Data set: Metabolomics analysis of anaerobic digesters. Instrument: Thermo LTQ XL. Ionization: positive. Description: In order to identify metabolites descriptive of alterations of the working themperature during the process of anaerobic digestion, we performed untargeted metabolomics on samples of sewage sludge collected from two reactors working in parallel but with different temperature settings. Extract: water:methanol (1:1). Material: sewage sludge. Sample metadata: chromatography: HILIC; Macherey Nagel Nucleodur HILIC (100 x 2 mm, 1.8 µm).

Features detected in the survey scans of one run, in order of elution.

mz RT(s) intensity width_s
386.238 296 1.8e4 55
105.042 296 1.7e4 9
175.107 296 1.5e4 15
274.287 296 1.1e4 34
274.258 296 9.5e3 14
476.328 297 8.6e3 22
152.056 299 3.2e5 10
144.982 299 3.1e5 8
432.280 300 3.6e4 65
118.086 302 2.4e4 21
274.266 302 2.2e4 7
200.902 302 1.3e4 5
275.271 303 8.3e3 23
274.295 303 8.1e3 16
152.959 304 1.6e4 7
104.992 304 1.5e4 5
164.110 305 2.9e5 11
96.921 305 1.3e4 44
404.249 305 1.0e4 29
60.044 306 3.4e5 7
59.060 307 3.9e5 15
79.988 307 1.4e4 22
124.087 307 1.1e4 10
164.110 308 3.3e5 5
60.044 308 3.2e5 8
88.075 308 2.0e5 7
228.092 308 1.2e4 9
274.288 308 1.0e4 22
286.107 308 9.6e3 15
523.303 308 8.6e3 10
276.281 309 2.8e4 24
111.066 311 2.9e4 33
325.073 311 8.7e3 27
59.060 312 3.1e5 5
228.091 312 1.4e4 21
279.159 312 1.2e4 11
152.060 312 8.0e3 5
269.089 313 1.4e4 8
390.037 313 1.3e4 32
228.103 314 1.4e4 27
205.118 314 1.4e4 18
113.047 314 1.2e4 16
288.118 314 9.5e3 29
394.353 314 8.3e3 13
59.060 315 3.5e5 5
114.091 315 1.7e4 32
378.322 315 1.0e4 13
60.044 316 3.2e5 4
69.044 316 1.1e5 107
123.092 316 3.0e4 20
275.272 316 9.2e3 4
127.086 316 8.2e3 11
179.973 317 8.5e3 5
340.145 317 8.2e3 14
59.060 317 4.2e5 7
88.075 318 2.2e5 8
112.067 318 1.3e4 29
112.085 318 1.0e4 42
274.291 318 1.0e4 14
286.123 318 1.0e4 15
168.933 318 9.1e3 21
274.238 318 8.6e3 16
233.915 319 1.5e4 23
286.119 319 1.4e4 27
339.141 320 6.2e4 23
274.281 320 3.6e4 15
590.425 320 2.2e4 7
457.193 320 1.8e4 14
269.101 320 1.3e4 36
131.081 320 9.3e3 50
194.624 320 8.9e3 22
496.420 320 8.1e3 13
274.282 321 2.4e4 16
113.047 321 2.1e4 11
274.264 321 1.4e4 13
229.095 321 1.2e4 8
79.991 321 1.0e4 5
287.117 322 8.9e4 43
177.033 324 1.7e4 8
235.913 324 1.5e4 29
274.288 324 1.2e4 12
274.259 324 1.2e4 35
251.069 324 8.9e3 14
59.060 325 3.8e5 5
514.207 325 1.6e4 15
60.044 326 2.4e5 3
268.052 326 9.8e3 19
198.923 326 9.7e3 22
389.062 326 9.1e3 34
182.949 327 2.3e4 10
105.042 327 1.6e4 27
162.946 327 1.2e4 19
513.204 327 5.9e4 27
165.113 327 2.1e4 11
166.975 327 1.2e4 6
103.955 327 9.8e3 24
60.044 328 2.9e5 4
229.101 328 1.1e5 39
455.349 328 3.1e4 10
83.060 328 2.5e4 61
152.959 328 1.7e4 20
331.046 328 1.5e4 30
341.157 329 1.2e4 26
286.107 329 8.5e3 11
526.431 330 1.1e4 38
286.108 331 1.4e4 4
523.599 331 1.1e4 10
64.016 331 8.7e3 15
118.086 332 2.7e4 20
124.087 332 1.6e4 14
469.204 332 1.4e4 24
364.306 332 8.8e3 14
113.071 332 8.7e3 75
287.117 333 8.0e4 6
228.093 333 1.6e4 4
430.265 334 1.1e4 31
554.214 334 1.0e4 5
551.631 334 9.7e3 7
266.054 335 1.0e5 37
250.080 335 2.1e4 28
114.066 335 1.4e4 19
494.565 335 1.3e4 12
325.072 335 1.1e4 14
242.284 335 1.0e4 13
477.310 335 9.5e3 28
198.923 335 8.1e3 16
60.044 335 3.0e5 6
140.001 335 3.0e4 24
522.596 335 3.0e4 13
105.042 335 1.5e4 29
229.095 335 1.2e4 9
230.102 335 9.6e3 40
318.300 336 1.2e5 27
495.194 336 1.0e5 23
553.210 336 2.6e4 31
246.243 336 1.5e4 19
145.985 336 1.1e4 13
135.024 336 1.1e4 9
448.276 336 1.0e4 37
288.117 336 8.3e3 25
371.053 337 2.7e4 24
95.019 337 9.0e3 27
228.104 338 8.0e3 12
287.116 339 7.7e4 4
379.147 339 4.2e4 27
286.151 339 3.2e4 29
535.200 339 1.7e4 19
550.628 339 1.4e4 18
468.390 339 9.1e3 10
435.327 339 8.6e3 13
455.350 340 3.1e4 25
153.053 340 1.9e4 18
373.050 340 1.3e4 22
547.404 340 9.9e3 8
272.258 340 9.9e3 8
113.047 341 9.3e3 10
503.376 341 8.0e3 13
287.117 342 7.6e4 24
104.992 342 4.4e4 4
254.175 342 3.3e4 22
168.933 342 1.3e4 4
245.096 343 2.0e4 23
96.922 343 1.5e4 6
81.044 343 9.3e3 19
326.067 343 9.1e3 33
471.183 344 3.9e4 31
476.306 344 3.7e4 34
459.351 344 1.3e4 42
523.302 344 1.1e4 8
190.012 344 3.1e4 17
498.401 344 1.6e4 8
225.054 344 1.5e4 8
511.188 344 1.5e4 22
286.120 344 1.4e4 14
268.110 344 1.3e4 13
325.073 344 1.2e4 8
274.237 344 9.6e3 21
491.299 345 3.2e5 13
244.093 345 2.4e5 31
511.396 345 5.7e4 18
307.063 345 2.5e4 16
200.023 345 1.5e4 30
105.042 345 1.4e4 17
529.199 345 1.3e4 15
60.044 346 2.8e5 15
497.235 346 1.7e4 19
135.024 346 9.5e3 14
290.086 347 3.5e4 22
308.058 347 1.6e4 24
326.067 347 1.1e4 25
152.059 348 1.8e4 12
326.157 348 1.0e4 27
453.325 349 1.1e4 9
306.060 350 2.5e5 21
472.186 350 9.2e3 15
199.180 350 8.3e3 23
111.066 352 2.8e4 56
356.352 352 2.2e4 29
112.048 352 8.9e3 14
326.378 353 3.9e5 8
358.368 353 2.3e4 22
165.113 353 3.4e4 25
165.109 353 2.6e4 23
325.073 353 1.2e4 17
114.893 353 1.1e4 55
694.635 353 9.1e3 7
60.044 354 2.3e5 10
668.619 354 1.3e4 14
381.152 354 8.6e3 32
547.403 354 8.2e3 30
176.139 355 1.7e4 5
244.263 355 9.5e3 25
266.075 355 9.4e3 19
83.060 356 1.8e4 34
360.223 356 1.7e4 22
164.107 356 1.2e4 22
669.623 356 9.2e3 9
666.603 356 8.0e3 8
101.071 357 3.1e5 14
74.096 358 5.0e4 59
286.310 358 2.2e4 10
81.988 358 2.0e4 10
164.106 358 9.2e3 12
112.895 359 3.3e4 22
342.212 359 2.7e4 36
96.922 359 1.9e4 24
360.362 359 1.3e4 13
523.303 359 1.0e4 11
104.992 360 3.1e4 10
363.142 360 1.3e4 14
419.277 360 8.1e3 31
101.071 361 3.4e5 4
282.048 361 2.8e4 15
288.253 361 1.4e4 11
331.340 361 8.9e3 14
64.015 362 2.8e5 11
356.388 362 8.4e4 6
270.315 362 1.6e4 7
114.091 362 1.3e4 58
260.222 362 8.0e3 14
332.331 363 9.6e4 8
268.099 363 8.4e3 10
503.376 363 1.1e4 15
496.421 363 8.8e3 13
113.071 363 8.6e3 25
304.300 366 4.1e5 7
96.922 366 1.3e4 8
340.358 366 1.1e4 8
302.269 366 1.0e4 12
302.305 367 6.4e4 11
322.055 367 2.6e4 35
287.116 368 3.9e4 4
124.086 368 1.8e4 37
400.357 368 1.3e4 13
140.002 368 1.2e4 9
101.071 369 3.4e5 13
60.044 369 2.7e5 7
274.338 369 1.1e4 11
112.895 370 2.3e4 14
523.303 370 8.3e3 8
474.290 371 1.1e4 39
59.060 372 4.3e5 6
274.269 372 2.1e5 11
274.259 372 5.9e4 5
212.118 372 9.5e3 18
476.307 372 8.4e3 28
104.992 373 5.3e4 4
120.966 373 2.8e4 29
520.332 373 4.4e4 30
60.044 374 2.6e5 13
104.992 374 2.0e4 12
573.556 374 1.1e4 12
391.353 374 9.6e3 29
306.081 375 1.0e4 28
101.071 376 3.2e5 6
274.287 376 6.5e4 14
274.255 376 3.1e4 14
274.300 376 1.7e4 20
274.233 376 1.6e4 13
541.261 376 1.3e4 17
274.320 376 1.2e4 5
274.225 376 9.9e3 9
274.259 377 6.3e4 4
274.142 377 3.2e4 22
407.206 377 2.0e4 29
274.306 377 1.9e4 10
274.340 377 1.3e4 29
242.239 377 8.3e3 6
274.295 378 3.0e4 21
274.253 378 2.4e4 14
256.258 378 1.1e4 19
300.289 379 2.4e5 12
274.281 379 1.6e5 5
274.267 379 1.2e5 16
260.258 379 1.1e4 17
82.052 379 8.5e3 25
274.261 380 6.8e4 21
521.335 380 1.0e4 37
277.281 381 8.9e3 15
284.099 382 1.1e5 30
358.343 382 5.5e4 15
274.298 382 2.3e4 21
274.318 382 1.6e4 12
274.304 382 1.6e4 17
112.888 382 1.4e4 24
342.373 382 1.2e4 8
274.332 382 1.1e4 13
101.071 382 4.2e5 4
230.248 382 9.3e4 39
406.202 382 7.6e4 55
88.075 382 4.2e4 17
318.279 382 3.7e4 12
274.310 382 1.9e4 18
286.274 383 5.1e4 13
340.394 383 5.0e4 9
274.292 383 4.3e4 20
274.296 383 2.3e4 14
120.966 383 1.4e4 4
285.102 384 1.4e4 24
242.237 384 9.4e3 18
274.267 385 1.2e5 7
274.289 385 4.6e4 20
275.286 385 1.8e4 13
272.258 386 1.9e5 13
298.347 386 2.4e4 9
320.307 386 1.2e4 21
318.291 386 9.8e3 12
536.327 386 9.8e3 29
81.044 386 9.6e3 31
330.311 387 5.9e4 13
275.269 388 1.9e4 14
246.243 389 7.3e4 20
312.362 389 3.9e4 11
518.316 389 1.1e4 34
316.296 390 2.3e4 12
310.347 390 2.0e4 9
112.895 390 2.0e4 50
372.347 390 1.3e4 10
258.243 391 2.3e5 11
556.405 391 1.6e4 14
270.316 391 1.2e4 12
331.315 391 1.0e4 17
284.331 391 1.4e5 9
260.222 391 1.0e4 27
503.376 391 1.0e4 5
398.002 392 8.4e3 7
392.254 393 1.1e4 16
643.469 393 9.0e3 9
371.265 394 1.6e4 23
527.886 394 1.2e4 14
60.044 395 3.2e5 14
79.989 395 2.4e5 11
242.284 395 1.4e5 26
409.221 395 1.5e4 16
331.340 395 1.1e4 26
419.277 395 1.0e4 11
256.246 395 9.7e3 11
165.109 396 3.0e4 8
498.363 396 1.6e4 13
112.050 396 1.3e4 21
96.922 396 1.1e4 23
556.907 396 1.0e4 18
362.326 397 3.5e4 19
256.300 397 2.2e4 10
527.384 397 1.8e4 15
585.426 398 1.6e4 14
81.988 398 1.4e4 21
614.447 399 2.2e4 5
124.087 399 1.4e4 17
482.405 399 1.2e4 43
325.227 400 2.1e4 8
393.247 400 1.3e4 18
244.263 400 3.7e5 9
564.358 400 4.6e4 15
429.318 400 2.2e4 18
306.264 400 1.1e4 32
111.067 400 1.1e4 7
415.325 400 9.6e3 12
60.044 401 3.5e5 5
123.091 401 1.7e5 19
274.269 401 5.6e4 5
330.337 401 3.5e4 24
585.288 401 1.7e4 13
83.060 401 1.1e4 29
228.268 402 7.4e4 11
214.253 402 4.9e4 10
356.352 402 2.8e4 15
313.154 402 1.5e4 17
117.113 402 8.2e3 19
218.211 403 4.2e4 16
88.075 404 5.3e4 24
124.095 404 9.3e3 20
118.086 405 4.8e4 34
112.896 405 2.5e4 9
111.066 405 1.0e4 25
229.272 405 9.3e3 10
411.322 405 8.9e3 6
372.347 406 1.6e4 28
278.211 406 1.1e4 14
578.417 406 1.0e4 10
